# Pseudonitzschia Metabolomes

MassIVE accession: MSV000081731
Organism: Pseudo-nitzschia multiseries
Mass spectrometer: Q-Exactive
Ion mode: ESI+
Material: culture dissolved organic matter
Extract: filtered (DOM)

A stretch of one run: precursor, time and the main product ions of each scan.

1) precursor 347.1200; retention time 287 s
95.0493;1
107.0855;2
121.0651;1
133.1012;2
167.0699;2
187.0753;1
197.0942;1
204.0882;1
239.1439;2
255.0776;4
255.1122;2
255.1375;4
265.0956;2
267.0734;1
269.0909;5
273.0867;6
283.1076;14
287.1006;5
289.1554;9
293.0908;4
301.1162;6
301.1461;3
311.0674;2
311.1020;48
329.1128;100
329.1769;3
332.1709;2
347.1226;88

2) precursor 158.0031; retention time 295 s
78.9973;7
97.0078;44
98.9754;1
106.9921;37
116.9859;2
120.0238;1
125.0027;100
130.0081;2
134.9965;4
148.0187;3
158.0029;2

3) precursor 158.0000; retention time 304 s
78.9973;6
97.0077;41
106.9921;36
120.0237;1
125.0027;100
130.0081;2
148.0185;3
158.0032;2

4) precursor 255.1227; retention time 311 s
97.0650;10
99.0441;7
107.0855;9
109.1009;7
111.0444;10
117.0699;14
119.0854;13
121.1011;13
123.0806;11
131.0857;26
135.0807;11
137.0960;8
149.0966;16
159.0805;19
163.0754;9
177.0914;41
179.1070;18
187.0755;15
191.1068;24
195.1022;17
205.0859;19
209.1173;12
219.1020;11
219.1382;8
223.0967;12
237.1117;20
237.1485;12
255.1202;100

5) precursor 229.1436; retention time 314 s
81.0702;29
83.0858;16
85.0650;27
91.0545;9
95.0856;27
107.0857;65
109.0649;100
109.1014;29
111.0442;10
119.0857;11
123.0805;33
123.1169;71
125.0962;23
135.0806;94
137.0964;9
143.1071;14
147.1170;18
151.0755;12
165.1277;36
169.0861;30
171.1017;8
173.1176;8
175.1122;43
183.1017;9
183.1380;22
193.1225;68
211.1314;15
229.1422;63

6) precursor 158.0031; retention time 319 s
78.9973;6
97.0078;42
106.9921;37
120.0237;1
125.0027;100
130.0079;2
148.0186;3
158.0032;2

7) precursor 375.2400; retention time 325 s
100.1123;4
152.0709;2
178.0872;5
185.1080;6
199.1232;12
200.0943;11
213.1022;12
227.1183;22
240.0902;2
241.0987;8
255.1132;100
271.1087;5
273.1236;69
283.1079;69
287.1391;87
297.1226;7
301.1180;23
315.1338;33
325.1194;4
329.1494;29
343.1286;9
343.2349;5
347.1607;43
352.2390;17
357.1419;17
358.7276;8
359.2299;5
375.2400;13

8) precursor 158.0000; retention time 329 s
78.9973;6
97.0078;43
106.9921;37
120.0238;1
125.0027;100
130.0079;2
148.0188;3
158.0032;2

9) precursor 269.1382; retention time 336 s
93.0703;10
107.0859;16
119.0856;15
121.0649;26
121.1012;17
123.0805;23
147.1168;12
149.0601;42
151.0758;15
159.1172;13
161.1329;18
163.1118;11
165.0914;16
167.0705;19
173.0968;12
177.0549;21
187.1124;30
189.1276;14
191.1065;19
195.0654;32
205.1226;27
209.1172;13
213.0764;22
215.1073;16
223.1322;10
233.1182;21
251.1279;76
269.1367;100

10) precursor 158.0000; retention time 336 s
78.9973;7
97.0078;44
106.9921;39
120.0237;1
125.0027;100
130.0082;2
148.0188;4
158.0030;1

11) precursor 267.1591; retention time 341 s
107.0859;9
113.0599;54
119.0858;8
121.1014;6
123.0807;13
133.1014;8
145.1017;9
151.0759;6
155.0705;74
161.0961;9
161.1335;7
163.1126;7
171.1172;8
175.1122;7
185.1330;7
189.0912;6
189.1274;7
191.1069;10
203.1436;17
207.1386;7
209.1168;11
213.1283;6
221.1173;8
221.1526;7
231.1384;14
249.1115;8
249.1485;23
267.1577;100

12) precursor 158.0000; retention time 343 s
78.9974;7
97.0078;43
106.9921;37
120.0237;1
125.0028;100
130.0081;1
148.0188;3
158.0031;2

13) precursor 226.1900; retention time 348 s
83.0496;1
84.9601;2
93.0700;1
95.0493;1
120.0891;1
125.0598;2
156.1387;100
162.0079;2
163.1127;2
164.1159;6
165.0923;1
183.1495;73
184.9694;6

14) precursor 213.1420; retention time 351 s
88.0760;1
95.0160;1
95.0857;1
97.0650;1
107.0856;1
111.0442;1
111.0805;1
113.0166;1
121.1016;1
129.0480;19
131.0274;6
135.0805;1
137.0963;1
145.0431;33
147.0222;3
153.0916;1
155.1069;1
179.1003;7
181.0863;1
195.1044;4
195.1314;20
197.1108;9
213.1422;100

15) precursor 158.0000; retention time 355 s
78.9973;6
97.0077;43
106.9921;37
120.0238;1
125.0026;100
130.0080;2
148.0186;4
158.0029;2

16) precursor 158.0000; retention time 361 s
78.9973;7
97.0077;45
106.9921;36
120.0238;1
125.0026;100
130.0079;2
148.0186;4
158.0032;2

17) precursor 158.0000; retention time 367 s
78.9973;6
97.0077;43
106.9921;37
120.0237;2
125.0027;100
130.0081;2
148.0186;4
158.0032;2

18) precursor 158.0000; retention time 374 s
78.9972;6
97.0077;44
106.9920;37
120.0237;1
125.0026;100
130.0080;2
148.0186;4
158.0030;2

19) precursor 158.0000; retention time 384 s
78.9973;6
97.0077;43
106.9921;38
120.0236;2
125.0027;100
130.0080;2
148.0187;3
158.0031;2

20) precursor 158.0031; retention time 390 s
78.9973;7
97.0077;46
106.9920;37
120.0237;2
125.0026;100
130.0090;3
148.0185;3
158.0031;2

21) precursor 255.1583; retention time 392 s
87.0443;8
91.0543;100
93.0700;8
95.0856;5
107.0856;8
109.1013;9
113.0597;16
119.0856;5
121.1012;8
123.0807;12
125.0962;7
131.0857;6
133.1013;11
135.0807;9
137.0963;8
149.0966;10
159.1168;10
173.1321;8
177.1277;7
179.1068;9
181.0867;6
191.1435;22
195.1018;11
195.1515;11
209.1539;10
219.1386;10
237.1485;23
255.1572;80

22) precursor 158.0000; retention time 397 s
78.9973;7
97.0077;43
102.0915;1
106.9921;38
120.0235;1
125.0026;100
130.0081;2
148.0185;4
158.0029;2

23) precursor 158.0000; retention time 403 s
78.9973;6
88.0758;20
88.1121;2
97.0077;43
106.9920;36
120.0237;1
125.0026;100
130.0080;2
148.0186;4
158.0031;2

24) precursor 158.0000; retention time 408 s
78.9973;7
97.0077;46
106.9921;37
120.0238;2
125.0026;100
130.0079;2
148.0186;4
158.0030;2

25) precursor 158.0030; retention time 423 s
78.9973;6
97.0077;45
106.9920;36
120.0238;2
125.0026;100
130.0080;2
148.0186;4
158.0031;2

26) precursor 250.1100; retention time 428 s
134.0460;2
165.0232;3
182.0497;100
194.0498;12
219.1750;1
226.9231;1
232.1334;1
250.1123;62

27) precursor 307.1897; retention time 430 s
81.0700;3
101.0598;6
109.0650;6
109.1013;5
121.1014;5
123.0807;12
125.0962;5
131.0858;3
133.1012;6
141.0547;8
145.1013;5
149.0960;3
151.0755;49
163.0756;3
173.0959;5
179.1065;3
187.1114;3
189.1278;19
191.1068;5
201.1279;6
207.1381;18
213.1268;3
215.1435;3
231.1375;12
249.1480;15
289.1436;6
289.1793;15
307.1886;100

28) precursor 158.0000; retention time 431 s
78.9973;6
97.0077;44
106.9920;37
120.0235;2
125.0026;100
130.0083;2
148.0185;3
158.0032;1

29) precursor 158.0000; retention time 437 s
78.9973;6
97.0077;43
106.9921;35
120.0236;2
125.0027;100
130.0079;2
148.0188;4
158.0032;2

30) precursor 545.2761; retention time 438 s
89.0599;5
92.0261;1
101.0598;1
133.0860;2
159.1382;1
184.1140;1
212.1057;2
228.0897;5
229.0991;10
229.1337;24
242.1055;4
257.1286;100
364.1655;1
390.2459;1

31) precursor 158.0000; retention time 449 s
78.9973;7
97.0077;44
106.9921;37
120.0238;2
125.0027;100
130.0081;2
148.0187;4
158.0030;2

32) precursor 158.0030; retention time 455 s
78.9973;6
97.0077;41
106.9921;36
120.0237;2
125.0027;100
130.0081;2
148.0186;4
158.0030;2

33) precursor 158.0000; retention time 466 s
78.9973;6
97.0077;44
106.9921;36
120.0238;1
125.0027;100
130.0079;2
148.0186;4
158.0030;2

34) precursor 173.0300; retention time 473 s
97.0076;2
99.0033;11
104.0085;1
122.0193;61
132.0037;19
145.0353;2
149.9405;1
150.0144;100
173.0303;4

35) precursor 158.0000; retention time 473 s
78.9973;7
97.0078;46
106.9921;37
120.0237;2
125.0027;100
130.0081;2
148.0187;4
158.0031;2

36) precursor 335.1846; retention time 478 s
81.0701;6
95.0858;3
105.0698;5
107.0855;7
119.0859;3
121.1012;3
123.0808;6
133.1011;3
135.0803;3
145.1014;6
151.0758;3
153.0544;5
159.1167;6
163.1119;6
165.1281;3
177.1275;5
193.0861;20
205.1226;7
271.1692;3
275.1623;5
277.1400;3
281.1539;7
289.1795;8
299.1645;10
317.1392;3
317.1747;31
317.2115;3
335.1831;100

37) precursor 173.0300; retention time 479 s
97.0077;3
99.0033;10
104.0086;2
122.0193;63
132.0036;18
145.0354;2
149.9402;2
150.0143;100
173.0303;5

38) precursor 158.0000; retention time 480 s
78.9973;6
88.0759;5
97.0077;43
102.0915;2
106.9920;37
120.0237;2
125.0026;100
130.0081;2
148.0186;4
158.0029;2

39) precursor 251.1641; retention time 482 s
81.0701;12
93.0700;12
95.0855;15
105.0702;13
107.0855;14
109.1014;15
119.0854;19
121.1013;15
123.0806;24
133.1010;12
145.1012;39
147.1169;100
149.0599;50
149.0963;15
159.1169;14
163.1123;22
173.1330;15
175.1118;13
177.0910;9
187.1481;30
191.1071;17
191.1432;16
205.1228;46
205.1589;96
215.1432;14
233.1178;37
233.1536;59
251.1615;70

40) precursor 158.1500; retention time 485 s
78.9973;4
97.0077;22
102.0914;100
106.9920;19
116.1072;3
125.0026;50
148.0188;2

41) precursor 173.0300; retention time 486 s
97.0077;2
99.0033;11
104.0083;1
122.0193;63
132.0037;19
145.0352;2
149.9404;2
150.0144;100
173.0303;4

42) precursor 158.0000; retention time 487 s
78.9972;6
97.0077;42
102.0914;29
106.9920;36
116.1075;1
120.0236;2
125.0026;100
130.0080;2
148.0186;4
158.0033;2

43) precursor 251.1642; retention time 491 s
95.0851;5
99.0442;21
105.0699;7
107.0857;7
109.1011;6
119.0856;6
121.1014;8
123.0803;10
131.0859;7
133.1013;8
145.1013;11
147.1170;20
157.1015;13
159.1163;5
163.1118;10
173.1326;10
175.1119;40
187.1486;8
191.1054;5
191.1429;13
193.1223;6
197.1328;9
205.1588;17
209.0948;8
209.1520;5
215.1436;20
233.1537;21
251.1622;100

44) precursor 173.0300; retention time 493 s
97.0077;3
99.0034;11
104.0087;1
122.0194;63
132.0037;19
145.0354;2
149.9410;1
150.0144;100
173.0302;5

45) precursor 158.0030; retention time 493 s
78.9972;6
97.0077;45
102.0915;7
106.9921;40
120.0236;2
125.0026;100
130.0081;2
148.0186;4
158.0031;2

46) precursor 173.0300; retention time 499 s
97.0077;3
99.0034;11
104.0086;1
122.0193;63
132.0037;20
145.0355;2
149.9406;2
150.0144;100
173.0303;4

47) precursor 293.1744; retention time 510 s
93.0700;4
95.0858;5
97.0647;4
99.0805;4
107.0858;10
109.1012;10
119.0857;8
121.1014;11
123.0805;25
133.1012;9
137.0964;4
139.1120;10
145.1016;5
147.1166;4
149.0963;5
159.1167;8
163.1120;4
167.1073;31
175.1120;5
209.1177;11
219.1745;4
233.1533;4
237.1133;9
247.1326;3
265.1798;45
275.1638;5
275.2004;10
293.1730;100

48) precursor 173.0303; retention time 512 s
97.0077;3
99.0034;11
104.0086;1
122.0193;63
132.0037;19
145.0356;2
149.9407;1
150.0144;100
173.0304;4

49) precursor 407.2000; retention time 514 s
205.0837;2
233.0787;25
247.0942;47
349.1994;5
353.1724;11
371.1835;100
407.2055;63

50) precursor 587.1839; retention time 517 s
87.0443;4
130.9657;4
161.0126;5
170.0425;4
264.9679;8
282.9783;32
287.1316;35
296.7115;4
300.9889;7
305.1408;5
305.1728;7
335.6783;4
338.4132;4
361.1703;5
407.7264;4
457.1278;4
515.7509;4
550.5140;4
587.1836;100

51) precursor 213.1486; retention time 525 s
81.0700;5
83.0858;9
88.0757;6
93.0699;3
95.0854;3
99.0803;3
107.0854;4
109.0651;5
109.1010;3
111.0804;5
121.1016;6
127.0755;100
129.0479;18
131.0271;3
135.1170;6
139.0391;14
139.0755;16
145.0429;27
147.0219;2
149.1326;3
153.1275;3
167.1434;3
171.1377;3
177.1640;3
179.1008;6
181.0493;4
195.1386;58
197.1107;9
